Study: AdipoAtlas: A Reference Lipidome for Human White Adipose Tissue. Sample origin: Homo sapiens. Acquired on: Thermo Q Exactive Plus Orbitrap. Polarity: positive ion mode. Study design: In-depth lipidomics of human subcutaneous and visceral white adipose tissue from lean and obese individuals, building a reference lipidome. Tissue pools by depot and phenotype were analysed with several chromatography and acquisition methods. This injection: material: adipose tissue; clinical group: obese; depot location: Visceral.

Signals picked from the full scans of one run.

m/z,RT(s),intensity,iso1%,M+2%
509.699,344,3.3e5,83,-
741.981,345,1.1e6,-,-
158.081,345,3.9e5,-,-
194.054,345,3.9e5,-,-
393.309,345,3.3e5,-,-
614.884,345,3.3e5,-,-
526.293,345,2.7e5,29,-
366.140,345,1.8e5,-,-
530.325,345,2.4e5,28,-
778.511,345,1.8e5,-,-
614.383,347,3.6e5,37,-
202.180,347,2.6e5,-,-
524.275,347,2.2e5,-,-
151.098,348,3.7e5,-,-
163.098,348,3.1e5,-,-
165.114,348,2.5e5,-,-
178.109,348,1.8e5,-,-
702.149,348,1.7e5,78,-
150.105,348,1.2e6,19,85
153.114,349,4.6e5,-,-
317.259,349,2.8e5,-,-
528.309,349,2.5e5,-,-
487.801,349,5.1e5,-,-
170.129,349,5.0e5,-,-
363.191,349,4.7e5,-,-
672.453,349,3.2e5,39,-
233.915,349,1.9e5,-,-
176.023,350,2.0e6,-,-
515.341,350,3.3e5,-,-
764.496,350,3.7e5,15,-
500.277,350,1.9e5,-,-
224.128,351,1.0e6,18,-
480.309,352,1.5e6,27,-
482.324,352,1.5e6,28,-
180.978,352,1.4e6,-,-
763.492,352,1.0e6,80,-
445.288,352,9.7e5,51,-
753.613,352,8.4e5,48,12
504.308,352,2.5e5,-,-
486.346,352,2.5e5,-,-
165.076,353,2.0e6,-,-
240.232,353,3.5e5,-,-
452.780,353,3.4e5,-,-
381.251,353,2.9e5,-,-
182.102,353,1.3e6,-,-
365.278,353,9.8e5,25,-
184.145,353,6.0e5,-,-
533.316,353,3.2e5,33,-
176.023,354,1.8e6,-,-
262.060,354,3.0e5,-,-
509.335,354,2.9e5,-,-
163.098,354,2.7e5,-,-
209.040,354,2.0e5,-,-
263.044,355,1.4e6,12,-
214.095,355,4.1e5,-,-
777.508,355,4.0e5,109,-
203.032,355,3.5e5,-,-
478.293,356,1.2e6,26,-
176.023,356,1.8e6,-,-
474.291,356,6.9e5,-,-
524.350,356,1.8e5,-,-
533.718,358,6.7e5,76,-
799.521,358,2.7e5,91,-
158.154,358,1.1e6,-,-
454.293,358,9.5e5,22,-
474.793,358,3.6e5,-,-
720.469,358,2.3e5,-,-
543.313,358,2.0e5,-,-
429.373,358,1.9e5,-,-
791.560,358,1.9e5,87,-
487.299,359,1.1e6,49,-
785.506,359,5.6e5,84,-
217.050,360,1.2e6,-,-
214.084,360,4.4e5,-,-
302.196,361,2.9e5,-,-
496.304,361,2.4e5,26,-
260.166,361,1.9e5,-,-
529.682,361,2.6e5,-,-
153.064,362,4.4e5,-,-
218.937,362,4.0e5,-,-
342.176,362,3.6e5,-,-
200.947,362,3.0e5,-,-
240.016,362,2.3e5,-,-
205.084,362,1.9e5,-,-
152.949,362,1.8e5,-,-
222.005,362,2.3e6,-,-
198.989,362,1.5e6,-,-
157.084,362,9.6e5,-,-
198.951,362,7.2e5,-,-
245.079,362,6.3e5,-,-
173.079,362,4.9e5,-,-
365.278,362,4.8e5,-,-
209.040,362,4.6e5,-,-
189.073,362,4.4e5,-,-
304.965,362,4.4e5,-,-
347.131,362,4.4e5,-,-
239.978,362,4.3e5,-,-
171.099,362,3.4e5,-,-
285.949,362,3.4e5,-,-
165.001,362,3.3e5,-,-
